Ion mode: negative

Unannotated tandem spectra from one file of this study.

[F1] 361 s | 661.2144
• 53.3232 38
• 78.7849 36
• 89.5276 45
• 109.6632 48
• 139.2713 35
• 163.4743 38
• 174.2292 49
• 178.5096 41
• 198.9401 37
• 217.1600 100
• 363.4080 44
• 373.5852 45

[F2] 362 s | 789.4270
• 111.8895 17
• 216.0562 100
• 538.8120 23
• 618.9268 22

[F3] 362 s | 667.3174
• 55.2865 29
• 65.3282 28
• 92.3031 27
• 96.8474 26
• 108.7461 25
• 216.6810 100
• 216.7052 56
• 244.4261 28
• 401.1658 33

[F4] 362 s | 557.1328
• 99.9258 17
• 113.0245 3
• 114.9341 4
• 115.9207 31
• 116.9285 100
• 117.9284 4
• 134.0373 4
• 193.0504 3
• 453.1235 3
• 471.1324 3
• 513.1432 5
• 557.1322 16

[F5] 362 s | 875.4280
• 87.1005 22
• 99.1081 21
• 122.0393 20
• 156.1938 25
• 216.1755 100
• 216.2004 40
• 281.9237 27
• 495.9136 21
• 603.7047 22
• 658.0456 25

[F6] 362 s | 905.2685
• 75.0677 77
• 225.0605 87
• 645.8839 95
• 671.1996 83
• 716.1603 100
• 897.9579 92

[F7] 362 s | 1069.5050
• 79.0533 96
• 87.0593 80
• 138.0132 78
• 303.8426 96
• 374.4375 90
• 407.7122 81
• 526.4517 82
• 607.8774 79
• 757.8724 95
• 1033.0315 100

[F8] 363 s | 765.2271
• 66.8692 22
• 128.7111 20
• 216.0044 100
• 324.4297 21
• 367.7483 20

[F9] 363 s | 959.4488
• 101.8561 18
• 215.8474 100
• 492.1136 22
• 736.5837 18
• 869.7299 21
• 909.7396 22

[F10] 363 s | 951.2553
• 176.1389 18
• 215.8698 100
• 251.9397 22
• 304.1542 19
• 393.6783 20
• 554.8691 21
• 701.5809 19
• 758.8949 19
• 851.0538 23
• 947.0385 19

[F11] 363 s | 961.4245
• 155.1084 30
• 217.9242 100
• 232.1059 30
• 500.9776 37
• 604.0388 41
• 696.7490 43

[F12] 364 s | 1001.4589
• 77.9386 92
• 79.9864 89
• 215.9788 74
• 219.7464 79
• 224.7565 95
• 241.9165 100
• 511.9290 96
• 626.8069 99
• 697.7495 91
